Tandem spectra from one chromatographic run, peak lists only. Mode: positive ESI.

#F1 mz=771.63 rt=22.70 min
{771.66 : 13, 759.42 : 3, 758.07 : 2, 756.69 : 2, 753.63 : 100, 748.14 : 2, 742.28 : 3, 727.72 : 20, 711.26 : 4, 709.69 : 17, 686.70 : 1, 685.63 : 9, 667.61 : 6, 649.56 : 4, 553.39 : 3, 535.72 : 3, 517.71 : 1, 507.55 : 2}

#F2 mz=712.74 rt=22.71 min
{712.80 : 100, 708.00 : 28, 702.43 : 16, 701.52 : 13, 700.44 : 41, 699.15 : 23, 693.62 : 7, 685.43 : 18, 683.55 : 25, 681.44 : 12, 678.75 : 8, 668.62 : 9, 653.88 : 13, 653.27 : 9, 644.72 : 44, 586.82 : 35, 576.75 : 21, 344.61 : 14}

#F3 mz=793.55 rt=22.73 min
{788.52 : 3, 787.87 : 3, 782.20 : 3, 779.45 : 6, 778.53 : 3, 776.51 : 3, 775.51 : 2, 770.73 : 2, 770.08 : 2, 761.47 : 1, 751.34 : 1, 749.57 : 88, 747.35 : 2, 725.71 : 9, 724.83 : 6, 707.66 : 100, 667.61 : 77, 656.62 : 1}

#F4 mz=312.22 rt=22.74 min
{312.48 : 29, 282.39 : 10, 270.64 : 5, 269.06 : 9, 254.58 : 5, 252.90 : 14, 252.27 : 9, 246.26 : 7, 243.95 : 13, 238.37 : 6, 230.91 : 6, 226.88 : 8, 196.66 : 100, 158.80 : 10, 106.83 : 6}

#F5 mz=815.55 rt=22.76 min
{815.79 : 100, 805.98 : 14, 803.38 : 17, 800.18 : 11, 798.39 : 17, 797.55 : 31, 792.39 : 11, 791.31 : 28, 786.33 : 15, 771.19 : 11, 769.10 : 12, 755.69 : 33, 747.90 : 16, 747.25 : 14, 730.67 : 17, 729.62 : 46, 689.75 : 39, 551.53 : 19}

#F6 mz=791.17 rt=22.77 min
{791.09 : 15, 787.31 : 21, 784.05 : 28, 774.25 : 26, 772.20 : 15, 769.14 : 21, 768.07 : 20, 764.18 : 21, 761.02 : 16, 756.66 : 17, 747.58 : 18, 742.50 : 21, 722.80 : 100, 705.66 : 58, 704.51 : 40, 665.45 : 15, 664.68 : 28, 654.86 : 60}

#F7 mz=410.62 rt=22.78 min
{393.06 : 2, 391.89 : 7, 382.34 : 3, 374.47 : 3, 352.76 : 14, 350.32 : 3, 342.84 : 100, 294.95 : 2, 274.79 : 4, 234.16 : 3, 233.06 : 2, 227.36 : 4, 223.31 : 3, 216.89 : 25, 196.87 : 2, 187.32 : 5, 174.82 : 8, 157.17 : 3}

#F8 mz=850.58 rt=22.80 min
{837.14 : 39, 835.93 : 100, 834.81 : 70, 833.26 : 54, 831.18 : 27, 827.16 : 75, 821.76 : 50, 819.03 : 36, 806.46 : 95, 793.89 : 31, 791.62 : 60, 782.61 : 66, 775.93 : 27, 764.65 : 24, 763.90 : 30, 723.16 : 35, 666.62 : 54, 567.78 : 29}

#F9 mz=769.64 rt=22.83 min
{769.77 : 31, 758.38 : 19, 757.70 : 35, 756.90 : 19, 756.01 : 39, 754.76 : 39, 751.58 : 94, 750.67 : 29, 737.54 : 15, 736.15 : 18, 730.47 : 15, 725.63 : 46, 711.72 : 44, 709.64 : 100, 700.93 : 22, 665.36 : 18, 551.62 : 16, 533.49 : 15}

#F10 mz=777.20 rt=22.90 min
{770.43 : 55, 763.04 : 33, 762.28 : 51, 757.44 : 57, 754.12 : 100, 751.34 : 74, 746.72 : 68, 743.39 : 27, 731.92 : 51, 723.21 : 47, 717.47 : 64, 711.21 : 43, 709.85 : 26, 708.85 : 56, 690.64 : 98, 660.46 : 27, 640.62 : 48, 593.51 : 75}

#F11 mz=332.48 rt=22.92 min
{241.41 : 3, 240.27 : 100, 216.97 : 5, 214.30 : 8, 212.17 : 35, 118.86 : 29, 116.91 : 2}

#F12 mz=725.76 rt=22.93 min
{725.62 : 63, 718.56 : 28, 713.68 : 22, 708.66 : 10, 707.56 : 17, 706.81 : 18, 705.80 : 21, 705.18 : 12, 681.83 : 9, 667.70 : 50, 666.93 : 39, 665.71 : 100, 656.69 : 15, 653.75 : 9, 623.72 : 19, 612.64 : 9, 589.37 : 9, 524.52 : 11}

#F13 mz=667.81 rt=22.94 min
{667.65 : 100, 649.80 : 4, 644.25 : 1, 631.64 : 1, 629.38 : 3, 621.26 : 1, 609.68 : 2, 607.32 : 1, 560.69 : 21, 543.30 : 1, 542.66 : 56}

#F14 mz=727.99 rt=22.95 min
{727.71 : 100, 718.84 : 10, 715.68 : 9, 713.72 : 8, 712.89 : 12, 706.98 : 5, 683.50 : 5, 681.60 : 5, 669.68 : 8, 667.62 : 9, 642.66 : 13, 641.61 : 35, 602.66 : 5, 601.57 : 9, 577.79 : 5, 515.67 : 4, 479.41 : 9, 463.45 : 13}

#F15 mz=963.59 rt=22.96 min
{951.90 : 46, 949.07 : 34, 945.60 : 69, 944.21 : 100, 940.07 : 36, 933.51 : 17, 929.29 : 38, 926.89 : 80, 924.45 : 19, 921.49 : 28, 902.18 : 28, 901.54 : 27, 885.69 : 30, 883.85 : 63, 861.44 : 34, 732.16 : 22, 699.99 : 16, 699.27 : 26}

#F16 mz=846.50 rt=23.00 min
{846.66 : 65, 834.84 : 48, 832.64 : 100, 831.38 : 92, 829.24 : 31, 827.20 : 26, 823.88 : 29, 823.23 : 67, 817.93 : 68, 816.78 : 26, 807.69 : 42, 794.50 : 27, 792.60 : 42, 788.68 : 55, 787.64 : 36, 778.80 : 54, 710.25 : 29, 663.66 : 33}

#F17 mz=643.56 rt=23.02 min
{643.53 : 61, 633.45 : 67, 625.27 : 22, 599.25 : 22, 588.47 : 19, 584.46 : 21, 581.63 : 55, 560.83 : 34, 507.11 : 20, 459.40 : 19, 449.73 : 48, 449.02 : 27, 421.59 : 19, 415.40 : 25, 309.27 : 100, 273.19 : 55, 271.36 : 30, 229.06 : 39}

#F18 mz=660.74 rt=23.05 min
{660.85 : 9, 653.69 : 10, 643.50 : 100, 639.68 : 8, 503.41 : 4, 467.59 : 4, 447.61 : 8, 433.38 : 6, 415.03 : 5, 397.39 : 4, 379.47 : 4, 353.44 : 6, 316.75 : 5, 313.45 : 7, 272.94 : 14, 265.19 : 8, 229.11 : 5, 220.99 : 7}

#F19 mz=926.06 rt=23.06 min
{917.64 : 37, 916.97 : 27, 914.23 : 43, 912.12 : 29, 911.52 : 35, 910.74 : 41, 909.20 : 46, 906.37 : 18, 902.17 : 20, 896.80 : 40, 891.58 : 20, 881.71 : 100, 877.55 : 17, 857.79 : 17, 839.61 : 51, 826.48 : 18, 817.14 : 23, 799.63 : 30}

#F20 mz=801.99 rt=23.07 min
{801.78 : 5, 797.24 : 7, 794.59 : 5, 790.90 : 6, 787.72 : 6, 784.69 : 5, 783.70 : 19, 782.25 : 6, 780.81 : 6, 774.64 : 5, 767.19 : 6, 757.64 : 8, 742.59 : 37, 741.58 : 6, 730.72 : 5, 665.67 : 100, 618.75 : 14, 583.63 : 6}

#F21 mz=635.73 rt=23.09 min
{635.69 : 53, 591.83 : 2, 578.62 : 21, 577.65 : 100, 533.58 : 1, 451.46 : 1, 345.50 : 2}

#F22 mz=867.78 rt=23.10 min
{867.73 : 40, 859.67 : 24, 856.66 : 38, 855.89 : 22, 854.00 : 30, 852.89 : 21, 850.82 : 16, 848.76 : 21, 844.03 : 72, 835.63 : 16, 832.88 : 16, 831.73 : 16, 826.99 : 43, 823.29 : 22, 808.79 : 100, 773.70 : 14, 749.54 : 15, 684.84 : 17}

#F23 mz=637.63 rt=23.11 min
{637.79 : 62, 625.37 : 13, 619.72 : 21, 618.91 : 6, 617.85 : 13, 609.21 : 4, 608.57 : 4, 603.19 : 5, 579.58 : 100, 577.62 : 4, 569.86 : 4, 549.37 : 7, 547.73 : 5, 510.99 : 5, 390.48 : 5, 377.49 : 9, 276.14 : 4, 243.33 : 7}

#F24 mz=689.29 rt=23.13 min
{689.66 : 8, 674.16 : 4, 672.59 : 2, 671.78 : 7, 670.69 : 2, 666.57 : 7, 655.71 : 3, 654.14 : 2, 645.23 : 3, 643.52 : 14, 631.42 : 3, 621.73 : 100, 621.10 : 20, 573.12 : 2, 562.86 : 3, 560.73 : 3, 552.87 : 2, 494.67 : 2}

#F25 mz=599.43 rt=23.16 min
{599.38 : 36, 590.39 : 22, 581.56 : 31, 561.61 : 28, 555.49 : 43, 553.99 : 29, 548.08 : 86, 531.12 : 59, 511.43 : 35, 499.71 : 32, 483.47 : 28, 459.51 : 100, 405.19 : 76, 361.02 : 24, 353.51 : 24, 309.37 : 30, 228.98 : 37, 176.93 : 48}

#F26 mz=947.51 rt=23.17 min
{947.79 : 100, 938.00 : 21, 936.31 : 49, 933.51 : 63, 932.83 : 57, 931.55 : 49, 930.00 : 19, 926.22 : 29, 920.90 : 17, 918.45 : 17, 914.61 : 36, 913.33 : 21, 908.54 : 17, 861.77 : 28, 849.71 : 51, 767.51 : 21, 729.32 : 18, 650.39 : 28}

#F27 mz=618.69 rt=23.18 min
{618.93 : 87, 600.50 : 39, 589.49 : 34, 575.09 : 39, 573.59 : 39, 567.15 : 97, 561.47 : 50, 560.59 : 52, 558.97 : 77, 519.56 : 39, 495.22 : 50, 459.74 : 78, 447.59 : 100, 445.56 : 41, 431.33 : 84, 417.18 : 70, 396.97 : 30, 341.31 : 52}

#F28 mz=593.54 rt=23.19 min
{593.65 : 53, 578.70 : 10, 575.52 : 28, 573.70 : 14, 555.13 : 8, 549.66 : 11, 536.82 : 7, 535.59 : 100, 534.43 : 17, 533.68 : 17, 532.99 : 6, 517.48 : 10, 507.56 : 13, 505.55 : 10, 422.51 : 5, 421.39 : 13, 405.68 : 6, 394.48 : 5}

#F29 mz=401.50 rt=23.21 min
{401.55 : 100, 383.32 : 8, 373.91 : 3, 365.56 : 1, 344.28 : 2, 343.44 : 6, 340.60 : 1, 332.97 : 22, 312.32 : 11, 311.56 : 3, 298.61 : 1, 276.82 : 2, 275.03 : 5, 264.89 : 16, 261.30 : 3, 237.01 : 1, 217.03 : 14, 206.93 : 2}

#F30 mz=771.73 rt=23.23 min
{771.75 : 23, 759.76 : 3, 753.60 : 8, 746.60 : 2, 730.41 : 1, 728.66 : 3, 727.52 : 100, 711.50 : 39, 709.75 : 5, 699.62 : 2, 686.65 : 5, 685.57 : 19, 667.64 : 41, 649.51 : 2, 645.48 : 3, 535.61 : 5, 507.60 : 5, 475.46 : 3}

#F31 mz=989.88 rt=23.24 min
{977.85 : 17, 976.11 : 27, 972.21 : 100, 970.35 : 21, 967.01 : 25, 966.19 : 36, 964.03 : 30, 957.51 : 21, 951.67 : 15, 948.46 : 40, 946.12 : 17, 941.45 : 19, 921.50 : 35, 910.22 : 16, 863.27 : 18, 853.57 : 15, 844.31 : 14, 795.17 : 17}

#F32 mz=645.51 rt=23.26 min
{645.89 : 3, 640.45 : 3, 634.31 : 3, 633.45 : 2, 627.57 : 13, 601.66 : 1, 599.61 : 10, 586.66 : 4, 585.68 : 2, 577.66 : 100, 520.72 : 36, 508.72 : 1, 502.51 : 1, 495.68 : 1, 453.30 : 1}

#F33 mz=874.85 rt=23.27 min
{874.65 : 34, 863.10 : 100, 857.71 : 50, 856.25 : 25, 850.84 : 32, 845.56 : 44, 844.34 : 26, 836.41 : 21, 831.84 : 19, 828.39 : 38, 824.55 : 22, 823.68 : 18, 816.76 : 41, 815.69 : 34, 806.74 : 52, 781.74 : 20, 758.72 : 39, 558.79 : 23}

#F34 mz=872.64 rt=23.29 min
{860.65 : 94, 858.87 : 100, 858.17 : 56, 855.05 : 48, 853.39 : 92, 849.27 : 27, 848.31 : 51, 846.82 : 26, 829.58 : 31, 828.42 : 84, 819.86 : 59, 817.65 : 84, 813.82 : 48, 812.98 : 24, 804.84 : 58, 781.30 : 27, 744.76 : 24, 730.88 : 28}

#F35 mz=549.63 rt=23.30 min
{549.61 : 67, 535.10 : 8, 531.45 : 20, 524.77 : 12, 520.62 : 9, 503.54 : 17, 491.48 : 100, 490.21 : 8, 489.47 : 27, 481.76 : 11, 481.00 : 18, 433.18 : 10, 431.12 : 16, 429.49 : 8, 422.96 : 25, 420.92 : 38, 413.07 : 84, 412.45 : 17}

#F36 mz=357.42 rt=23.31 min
{357.50 : 100, 339.43 : 12, 321.49 : 7, 315.23 : 4, 311.53 : 5, 297.12 : 4, 296.15 : 4, 289.79 : 4, 288.99 : 3, 287.02 : 5, 269.17 : 18, 267.15 : 3, 254.07 : 3, 253.29 : 15, 251.37 : 4, 241.29 : 8, 240.15 : 7, 108.95 : 3}

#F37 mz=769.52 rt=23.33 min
{725.55 : 29, 709.61 : 18, 683.55 : 2, 665.56 : 22, 623.42 : 1, 605.60 : 2, 551.50 : 100, 491.53 : 25}

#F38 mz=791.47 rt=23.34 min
{776.47 : 1, 773.64 : 1, 765.78 : 1, 747.50 : 15, 722.86 : 1, 705.60 : 100, 665.55 : 21}

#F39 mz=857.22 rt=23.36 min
{845.68 : 16, 839.63 : 76, 838.55 : 12, 834.16 : 14, 830.16 : 12, 827.55 : 18, 813.79 : 100, 813.11 : 22, 797.43 : 54, 795.60 : 82, 788.71 : 20, 769.68 : 89, 753.57 : 24, 751.63 : 86, 709.62 : 60, 691.64 : 14, 535.51 : 47, 475.57 : 12}

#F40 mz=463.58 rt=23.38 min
{463.39 : 90, 446.62 : 18, 445.49 : 65, 422.13 : 25, 419.69 : 19, 417.32 : 38, 407.13 : 18, 405.49 : 68, 404.56 : 33, 403.33 : 44, 400.52 : 100, 395.09 : 26, 378.33 : 18, 361.24 : 21, 347.42 : 20, 345.42 : 25, 337.27 : 91, 311.30 : 33}

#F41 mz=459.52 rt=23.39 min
{459.50 : 13, 441.37 : 1, 416.47 : 2, 415.33 : 3, 402.39 : 20, 401.47 : 100, 390.87 : 2, 319.20 : 3, 301.37 : 1, 217.09 : 1}

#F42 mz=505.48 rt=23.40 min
{505.72 : 49, 496.60 : 40, 488.73 : 12, 487.55 : 100, 486.85 : 95, 466.84 : 24, 448.38 : 15, 447.49 : 52, 446.59 : 22, 445.52 : 32, 436.98 : 18, 433.27 : 23, 430.50 : 13, 417.34 : 27, 403.39 : 19, 368.64 : 20, 309.46 : 19, 281.11 : 12}

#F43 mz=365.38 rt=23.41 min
{348.61 : 33, 347.57 : 100, 323.03 : 8, 319.36 : 13, 307.20 : 69, 305.20 : 18, 289.55 : 6, 280.48 : 10, 259.05 : 9, 243.83 : 6, 243.15 : 37, 203.20 : 6, 196.25 : 16, 194.99 : 10, 193.03 : 8, 191.09 : 9, 177.14 : 15, 119.17 : 5}

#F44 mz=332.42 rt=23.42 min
{241.30 : 2, 240.35 : 100, 216.93 : 2, 214.20 : 9, 212.26 : 40, 119.04 : 25, 116.85 : 3}

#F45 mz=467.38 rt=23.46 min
{467.37 : 3, 449.44 : 5, 431.58 : 3, 423.33 : 12, 399.07 : 9, 379.41 : 16, 327.24 : 100, 309.10 : 4, 283.14 : 6, 273.17 : 29, 265.24 : 4, 239.36 : 12, 229.26 : 17, 221.07 : 18, 184.90 : 20, 177.08 : 23, 160.97 : 3, 132.97 : 11}

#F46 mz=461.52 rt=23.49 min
{461.27 : 44, 443.47 : 79, 426.69 : 9, 423.74 : 10, 403.44 : 47, 401.33 : 27, 393.07 : 100, 389.36 : 17, 345.23 : 7, 342.40 : 13, 334.86 : 26, 333.21 : 8, 289.00 : 8, 281.20 : 7, 266.99 : 8, 243.08 : 15, 226.91 : 10, 216.93 : 17}

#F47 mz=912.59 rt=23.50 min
{907.12 : 14, 903.18 : 37, 901.25 : 24, 900.63 : 16, 898.26 : 100, 895.48 : 10, 894.46 : 17, 891.17 : 30, 889.16 : 21, 884.83 : 21, 883.81 : 24, 880.21 : 24, 878.15 : 30, 868.73 : 18, 867.95 : 10, 853.66 : 14, 844.74 : 11, 750.46 : 15}

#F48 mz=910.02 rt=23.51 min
{909.85 : 60, 902.01 : 21, 898.11 : 14, 895.13 : 16, 886.41 : 22, 881.00 : 100, 878.13 : 24, 873.26 : 22, 869.97 : 18, 865.30 : 48, 847.38 : 19, 823.61 : 14, 819.76 : 32, 792.99 : 14, 777.85 : 34, 747.95 : 23, 712.11 : 14, 572.87 : 16}

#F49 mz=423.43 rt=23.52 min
{423.34 : 4, 405.44 : 4, 379.35 : 19, 365.35 : 6, 354.92 : 30, 335.29 : 12, 317.14 : 3, 283.25 : 100, 273.16 : 21, 265.00 : 6, 239.17 : 10, 229.14 : 33, 221.17 : 5, 195.00 : 5, 184.98 : 15, 177.04 : 27, 140.95 : 3, 132.89 : 35}

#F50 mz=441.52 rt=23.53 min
{424.31 : 100, 423.24 : 9, 419.24 : 3, 405.67 : 3, 398.14 : 3, 386.43 : 2, 385.77 : 10, 383.10 : 5, 381.20 : 5, 378.56 : 3, 372.79 : 4, 367.75 : 27, 325.21 : 8, 322.88 : 3, 315.27 : 8, 219.06 : 3, 208.89 : 2, 207.00 : 5}

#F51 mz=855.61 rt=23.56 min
{855.95 : 3, 844.59 : 1, 843.91 : 2, 840.75 : 4, 838.08 : 3, 831.43 : 2, 811.67 : 32, 795.53 : 21, 769.61 : 2, 767.66 : 10, 751.67 : 19, 707.64 : 11, 706.98 : 1, 647.75 : 2, 551.55 : 100, 533.50 : 5, 491.44 : 30, 473.53 : 1}

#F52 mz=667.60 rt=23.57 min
{667.58 : 68, 657.43 : 1, 652.66 : 7, 649.67 : 13, 647.20 : 9, 639.54 : 4, 621.49 : 1, 617.99 : 3, 607.56 : 33, 605.74 : 1, 560.74 : 35, 542.75 : 100, 466.51 : 1, 386.42 : 2, 375.43 : 1, 312.55 : 1, 311.47 : 2}

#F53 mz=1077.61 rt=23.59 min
{1063.73 : 23, 1061.26 : 19, 1057.91 : 15, 1055.26 : 30, 1052.42 : 100, 1048.95 : 59, 1035.03 : 25, 1033.45 : 78, 1015.98 : 89, 1009.99 : 24, 1009.39 : 22, 996.80 : 55, 973.95 : 31, 972.98 : 17, 926.19 : 21, 913.58 : 19, 683.91 : 16, 645.30 : 24}

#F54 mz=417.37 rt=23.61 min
{399.46 : 100, 381.68 : 9, 375.40 : 12, 371.50 : 35, 361.43 : 11, 359.52 : 16, 358.62 : 12, 357.09 : 38, 348.66 : 47, 329.12 : 24, 325.21 : 9, 301.25 : 11, 297.45 : 9, 291.07 : 8, 261.39 : 10, 254.07 : 8, 232.98 : 9, 177.07 : 8}

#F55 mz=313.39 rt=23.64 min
{313.40 : 26, 295.25 : 27, 281.32 : 5, 271.53 : 4, 268.48 : 10, 257.27 : 4, 254.91 : 29, 251.30 : 11, 245.12 : 12, 230.87 : 3, 229.21 : 2, 212.86 : 3, 196.83 : 100, 169.05 : 4, 158.62 : 4, 130.96 : 3}

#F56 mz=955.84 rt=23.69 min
{955.65 : 19, 947.44 : 48, 944.15 : 100, 941.97 : 76, 938.45 : 14, 935.31 : 17, 933.16 : 25, 931.64 : 37, 921.76 : 44, 916.08 : 14, 890.41 : 14, 888.15 : 11, 887.40 : 40, 880.30 : 13, 864.68 : 17, 828.91 : 20, 809.76 : 18, 700.39 : 15}

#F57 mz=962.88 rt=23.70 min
{949.16 : 100, 945.49 : 54, 943.83 : 28, 943.18 : 45, 939.47 : 48, 934.08 : 84, 930.01 : 43, 921.86 : 35, 918.60 : 28, 915.65 : 40, 909.91 : 27, 908.91 : 27, 904.67 : 40, 894.92 : 31, 887.35 : 37, 876.49 : 36, 871.24 : 31, 862.60 : 46}

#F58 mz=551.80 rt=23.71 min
{551.63 : 100, 536.74 : 13, 523.55 : 14, 509.68 : 13, 508.70 : 66, 507.65 : 14, 488.51 : 35, 483.15 : 11, 479.58 : 11, 466.40 : 15, 465.39 : 25, 425.35 : 15, 419.53 : 43, 391.42 : 9, 375.36 : 11, 315.59 : 11, 287.23 : 17, 199.09 : 10}

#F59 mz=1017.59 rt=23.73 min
{1005.50 : 18, 1003.51 : 75, 1002.69 : 45, 1000.60 : 60, 997.90 : 22, 991.88 : 22, 989.60 : 42, 988.32 : 27, 973.43 : 100, 971.83 : 18, 962.78 : 25, 953.00 : 29, 931.37 : 77, 917.43 : 89, 915.24 : 33, 871.48 : 20, 833.31 : 44, 823.64 : 63}

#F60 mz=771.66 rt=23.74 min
{771.75 : 54, 757.64 : 3, 753.65 : 9, 727.57 : 100, 713.68 : 3, 711.57 : 56, 699.67 : 7, 686.62 : 12, 685.54 : 39, 667.67 : 46, 645.66 : 7, 607.52 : 9, 553.52 : 11, 535.54 : 7, 507.50 : 9, 493.56 : 9, 475.52 : 4, 419.51 : 5}

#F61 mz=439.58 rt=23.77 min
{439.63 : 26, 423.60 : 4, 421.46 : 11, 403.36 : 9, 381.26 : 17, 379.47 : 11, 371.25 : 100, 365.74 : 3, 362.31 : 11, 323.62 : 16, 312.86 : 4, 309.29 : 5, 302.90 : 12, 257.34 : 6, 240.46 : 3, 229.25 : 4, 210.43 : 3, 206.93 : 23}

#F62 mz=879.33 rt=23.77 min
{870.37 : 8, 865.11 : 18, 857.97 : 6, 856.22 : 21, 849.77 : 28, 848.38 : 7, 839.92 : 6, 835.56 : 76, 819.04 : 12, 810.76 : 21, 804.05 : 6, 793.65 : 7, 791.52 : 100, 749.44 : 99, 742.95 : 7, 709.66 : 85, 674.83 : 7, 667.62 : 17}

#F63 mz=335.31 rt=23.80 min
{317.13 : 10, 303.16 : 6, 299.35 : 3, 277.20 : 14, 275.48 : 12, 252.93 : 8, 229.19 : 3, 218.98 : 59, 216.92 : 100, 208.73 : 17, 206.95 : 9, 203.21 : 7, 195.13 : 38, 177.08 : 6, 152.81 : 6, 151.06 : 8, 132.91 : 16, 122.92 : 2}

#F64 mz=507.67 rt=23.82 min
{507.54 : 35, 489.37 : 16, 479.71 : 11, 471.37 : 26, 465.60 : 18, 464.62 : 100, 463.41 : 17, 458.08 : 12, 447.37 : 15, 445.07 : 41, 444.38 : 51, 439.17 : 25, 421.52 : 26, 419.58 : 14, 381.32 : 17, 375.70 : 23, 331.62 : 15, 259.24 : 12}

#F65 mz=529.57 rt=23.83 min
{511.36 : 9, 509.67 : 25, 505.38 : 15, 493.43 : 12, 487.82 : 80, 486.83 : 92, 471.25 : 9, 466.57 : 77, 460.93 : 26, 419.63 : 10, 410.84 : 12, 405.33 : 11, 402.99 : 100, 400.95 : 35, 397.46 : 17, 392.85 : 45, 375.32 : 20, 353.81 : 9}

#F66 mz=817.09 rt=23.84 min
{816.82 : 100, 807.78 : 17, 804.91 : 18, 802.95 : 22, 799.62 : 6, 793.89 : 15, 788.47 : 9, 787.42 : 11, 773.91 : 9, 757.80 : 12, 757.06 : 7, 748.75 : 10, 730.69 : 35, 729.91 : 8, 690.61 : 16, 680.88 : 7, 552.53 : 10, 551.39 : 9}

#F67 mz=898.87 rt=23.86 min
{887.24 : 50, 886.46 : 66, 883.75 : 33, 882.12 : 31, 877.50 : 27, 871.48 : 42, 869.86 : 69, 868.69 : 100, 864.37 : 32, 857.08 : 31, 854.60 : 81, 848.42 : 39, 839.77 : 44, 837.66 : 26, 830.62 : 83, 821.69 : 24, 773.07 : 37, 762.72 : 85}

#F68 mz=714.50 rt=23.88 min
{714.70 : 64, 705.82 : 39, 703.29 : 60, 702.15 : 100, 700.23 : 63, 697.84 : 38, 695.39 : 39, 690.74 : 33, 688.84 : 33, 675.60 : 29, 657.75 : 36, 653.13 : 50, 646.79 : 90, 646.14 : 30, 631.86 : 47, 596.57 : 30, 589.92 : 42, 578.74 : 72}

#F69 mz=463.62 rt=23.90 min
{463.60 : 55, 445.88 : 32, 436.59 : 18, 419.47 : 19, 405.40 : 26, 403.63 : 22, 401.15 : 17, 400.38 : 65, 394.93 : 34, 378.59 : 16, 377.35 : 48, 375.33 : 19, 337.27 : 100, 331.92 : 19, 331.25 : 34, 214.97 : 18, 199.30 : 23, 155.03 : 17}

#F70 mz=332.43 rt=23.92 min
{275.19 : 1, 241.35 : 3, 240.34 : 100, 216.87 : 5, 214.24 : 9, 212.26 : 42, 136.07 : 1, 119.08 : 31, 116.99 : 3}

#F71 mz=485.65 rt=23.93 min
{479.43 : 10, 468.38 : 11, 467.42 : 8, 464.50 : 11, 457.15 : 8, 449.74 : 7, 444.99 : 10, 443.85 : 26, 442.47 : 28, 439.83 : 32, 423.46 : 14, 422.53 : 100, 419.73 : 9, 416.99 : 15, 375.55 : 19, 361.65 : 13, 353.35 : 16, 271.04 : 9}

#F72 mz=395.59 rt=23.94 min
{395.42 : 24, 377.20 : 28, 359.64 : 12, 349.35 : 14, 337.34 : 52, 335.30 : 18, 326.81 : 31, 320.35 : 19, 279.06 : 15, 276.86 : 35, 268.91 : 87, 266.90 : 98, 258.76 : 100, 221.27 : 20, 218.90 : 9, 218.02 : 10, 216.89 : 9, 209.20 : 12}

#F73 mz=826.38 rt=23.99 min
{818.67 : 2, 817.73 : 2, 814.47 : 3, 807.85 : 2, 804.88 : 2, 803.65 : 2, 802.80 : 4, 794.59 : 2, 787.35 : 2, 781.01 : 2, 768.75 : 100, 767.71 : 83, 758.73 : 2, 757.68 : 1, 751.76 : 2, 707.71 : 2, 643.97 : 2, 291.83 : 1}

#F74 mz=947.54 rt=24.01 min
{947.90 : 82, 935.40 : 7, 933.39 : 15, 932.07 : 25, 930.15 : 11, 928.45 : 13, 927.37 : 16, 924.35 : 16, 923.40 : 12, 920.00 : 11, 917.27 : 9, 916.44 : 11, 900.53 : 13, 879.39 : 10, 861.79 : 100, 810.71 : 8, 683.65 : 21, 595.59 : 17}

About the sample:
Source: Actaea racemosa
Mass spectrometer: LTQ XL
Preparation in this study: Plant material and supplements extracted; some extracts fractionated by water-methanol steps; analysed by LC-MS/MS on an LTQ XL.
Material: seed extract
Dataset: Analysis of botanicals and botanical supplements by LC-MS/MS-based molecular networking: approaches for annotating plant metabolites and authentication
